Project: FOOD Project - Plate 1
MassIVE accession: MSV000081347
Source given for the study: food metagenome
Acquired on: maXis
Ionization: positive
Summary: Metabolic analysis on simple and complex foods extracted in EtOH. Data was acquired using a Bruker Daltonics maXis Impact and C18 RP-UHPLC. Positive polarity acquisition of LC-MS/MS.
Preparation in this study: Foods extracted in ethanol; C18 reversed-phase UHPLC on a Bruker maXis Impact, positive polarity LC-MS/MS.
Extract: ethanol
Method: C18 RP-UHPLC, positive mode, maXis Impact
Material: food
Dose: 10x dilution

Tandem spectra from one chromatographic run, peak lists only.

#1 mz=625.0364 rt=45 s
LARGE [50-100%]: 622.029
MEDIUM [10-50%]: 540.006	623.032

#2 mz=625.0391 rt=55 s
LARGE [50-100%]: 622.029
MEDIUM [10-50%]: 540.006	623.032

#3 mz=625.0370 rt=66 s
LARGE [50-100%]: 622.029
MEDIUM [10-50%]: 540.006	623.032

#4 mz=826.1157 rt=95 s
LARGE [50-100%]: 622.029
MEDIUM [10-50%]: 188.071	205.097	623.031
SMALL [0-10%]: 203.053

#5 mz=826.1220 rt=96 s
LARGE [50-100%]: 622.029
MEDIUM [10-50%]: 188.070	205.098	623.031
SMALL [0-10%]: 203.054

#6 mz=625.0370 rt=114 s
LARGE [50-100%]: 622.029
MEDIUM [10-50%]: 540.006	623.032

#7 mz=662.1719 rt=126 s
LARGE [50-100%]: 145.060
MEDIUM [10-50%]: 211.072	264.032	274.104	622.029	660.175
SMALL [0-10%]: 146.066	195.011	393.074	585.138

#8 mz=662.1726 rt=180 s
LARGE [50-100%]: 145.061
MEDIUM [10-50%]: 211.071	264.033	660.173
SMALL [0-10%]: 195.012	199.072	236.037	274.103	393.074	585.136

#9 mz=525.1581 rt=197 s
LARGE [50-100%]: 525.159
MEDIUM [10-50%]: 137.058	161.060	297.111
SMALL [0-10%]: 147.043	173.061	217.048	309.107	331.098	499.165

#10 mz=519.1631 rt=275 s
LARGE [50-100%]: 519.162
MEDIUM [10-50%]: 202.060
SMALL [0-10%]: 133.086	161.061	339.082

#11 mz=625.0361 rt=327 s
LARGE [50-100%]: 622.029
MEDIUM [10-50%]: 540.005	623.032

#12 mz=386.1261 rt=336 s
LARGE [50-100%]: 229.107
MEDIUM [10-50%]: 156.012	215.093	230.114	231.123	320.150	386.129
SMALL [0-10%]: 108.044	125.058	232.127

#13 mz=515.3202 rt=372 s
LARGE [50-100%]: 184.073
MEDIUM [10-50%]: 104.106
SMALL [0-10%]: 124.997	500.314

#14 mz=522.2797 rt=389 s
LARGE [50-100%]: 184.074
MEDIUM [10-50%]: 104.107	520.341
SMALL [0-10%]: 124.999	185.076	337.275	502.328

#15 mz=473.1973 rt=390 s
LARGE [50-100%]: 337.274
MEDIUM [10-50%]: 95.084	306.279	473.199
SMALL [0-10%]: 67.055	98.983	109.101	119.084	263.238	337.204

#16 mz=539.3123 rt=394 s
LARGE [50-100%]: 537.303
MEDIUM [10-50%]: 104.106	483.246
SMALL [0-10%]: 146.979	337.270	484.253	539.308

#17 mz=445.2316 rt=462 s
LARGE [50-100%]: 443.336
MEDIUM [10-50%]: 445.230
SMALL [0-10%]: 315.100	333.109	389.169

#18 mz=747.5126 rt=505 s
LARGE [50-100%]: 575.503
MEDIUM [10-50%]: 184.074	313.278	337.272	576.508
SMALL [0-10%]: 239.236	308.289	577.516	605.544

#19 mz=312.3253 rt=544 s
LARGE [50-100%]: 312.327
MEDIUM [10-50%]: 88.075

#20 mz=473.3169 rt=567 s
LARGE [50-100%]: 361.194
MEDIUM [10-50%]: 249.068	305.131	306.135	362.196	417.254
SMALL [0-10%]: 363.203	418.260

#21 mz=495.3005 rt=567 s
LARGE [50-100%]: 495.300
SMALL [0-10%]: 184.888

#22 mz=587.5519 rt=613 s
LARGE [50-100%]: 587.550
MEDIUM [10-50%]: 558.015
SMALL [0-10%]: 365.107	475.994	559.026	586.052
